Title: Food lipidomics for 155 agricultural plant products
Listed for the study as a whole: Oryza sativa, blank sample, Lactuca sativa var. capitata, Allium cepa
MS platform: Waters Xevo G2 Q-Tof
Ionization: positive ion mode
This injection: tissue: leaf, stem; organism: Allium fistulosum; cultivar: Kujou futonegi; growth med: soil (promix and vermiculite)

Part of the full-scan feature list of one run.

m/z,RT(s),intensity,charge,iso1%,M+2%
245.2304,134,4.4e2,-,-,-
144.9809,134,4.3e2,-,-,-
581.3932,134,3.1e2,-,-,-
646.4440,135,1.1e3,-,-,-
603.4400,135,8.0e2,-,-,-
616.4197,135,4.8e2,-,-,-
581.3789,135,4.0e2,-,-,-
259.1843,136,1.6e3,-,-,-
377.2663,136,1.1e3,-,-,-
185.1173,136,7.6e2,-,-,-
260.1947,136,6.0e2,-,-,-
372.3098,136,4.3e2,-,-,-
565.4136,136,3.7e2,-,-,-
1142.3279,136,1.2e3,3,270,-
337.2355,136,9.3e2,-,-,-
662.4379,136,7.6e2,-,-,-
170.1229,136,5.3e2,-,-,-
203.1287,136,2.9e2,-,-,-
264.2449,136,2.6e2,-,-,-
814.5227,137,1.1e3,-,-,-
332.2790,137,1.1e3,-,-,-
650.4377,137,5.5e2,-,-,-
630.4467,137,3.7e2,-,-,-
773.4738,139,1.0e3,-,-,-
616.4089,139,6.4e2,-,-,-
676.4522,139,3.2e2,-,-,-
690.5006,139,2.6e2,-,-,-
772.4816,139,1.4e3,-,-,-
772.4511,139,1.1e3,-,-,-
190.9557,139,4.9e2,-,-,-
678.4285,139,3.3e2,-,-,-
584.4188,140,6.4e2,-,-,-
800.5070,140,4.3e2,-,-,-
629.4542,140,1.5e3,-,-,-
815.5219,140,3.1e2,-,-,-
688.4981,140,2.6e2,-,-,-
581.3989,140,9.5e2,1,30,-
257.2647,140,8.2e2,-,-,-
188.9580,140,7.2e2,-,-,-
391.2878,140,2.6e2,-,-,-
660.4697,141,5.6e2,-,-,-
704.5053,141,3.3e2,-,-,-
144.9855,141,3.2e2,-,-,-
1143.3218,141,3.0e2,-,-,-
619.4305,141,1.2e3,1,31,-
149.9325,141,9.0e2,-,-,-
190.9594,141,5.2e2,-,-,-
181.1210,141,3.4e2,-,-,-
568.3857,141,4.6e2,-,-,-
582.3836,141,2.7e2,-,-,-
207.1586,141,4.7e2,-,-,-
868.5513,141,2.7e2,-,-,-
660.4221,142,1.4e3,-,-,-
827.5182,143,9.9e2,-,-,-
580.3973,143,9.2e2,-,-,-
524.3674,143,8.7e2,-,-,-
188.9608,143,6.5e2,-,-,-
690.4960,143,2.8e2,-,-,-
703.4645,144,8.6e2,-,-,-
734.4585,144,2.6e2,-,-,-
623.4036,144,6.4e2,-,-,-
800.5007,144,4.4e2,-,-,-
624.4223,144,2.7e2,-,-,-
582.3994,145,6.4e2,-,-,-
372.1015,145,4.5e2,-,-,-
371.0946,145,4.3e2,-,-,-
659.4569,145,4.1e2,-,-,-
681.4913,145,3.3e2,-,-,-
170.1225,145,5.7e2,-,-,-
600.3336,145,4.6e2,-,-,-
766.4332,145,2.7e2,-,-,-
593.2657,146,3.6e2,-,-,-
675.4591,146,3.6e2,-,-,-
639.4322,147,1.1e3,-,-,-
853.2453,147,6.5e2,-,-,-
188.9570,147,6.4e2,-,-,-
853.4951,147,5.9e2,-,-,-
629.4479,147,5.1e2,-,-,-
285.2197,147,4.2e2,-,-,-
193.1602,147,3.1e2,-,-,-
790.5225,148,1.2e3,1,49,-
583.3327,148,5.3e2,-,-,-
547.3810,148,5.0e2,-,-,-
182.1212,148,2.9e2,-,-,-
331.2827,149,1.0e3,-,-,-
282.2810,149,6.4e2,-,-,-
170.1278,149,5.4e2,-,-,-
313.2771,149,4.4e2,-,-,-
659.4913,149,4.1e2,-,-,-
315.2432,150,3.4e2,-,-,-
283.2133,152,6.1e2,-,-,-
675.4767,152,4.0e2,-,-,-
618.4146,153,1.5e3,-,-,-
167.1074,153,1.1e3,-,-,-
582.4036,153,6.6e2,-,-,-
491.3504,153,5.7e2,-,-,-
659.4666,153,5.1e2,-,-,-
547.3904,153,4.6e2,-,-,-
548.3867,153,3.9e2,-,-,-
144.9818,153,3.9e2,-,-,-
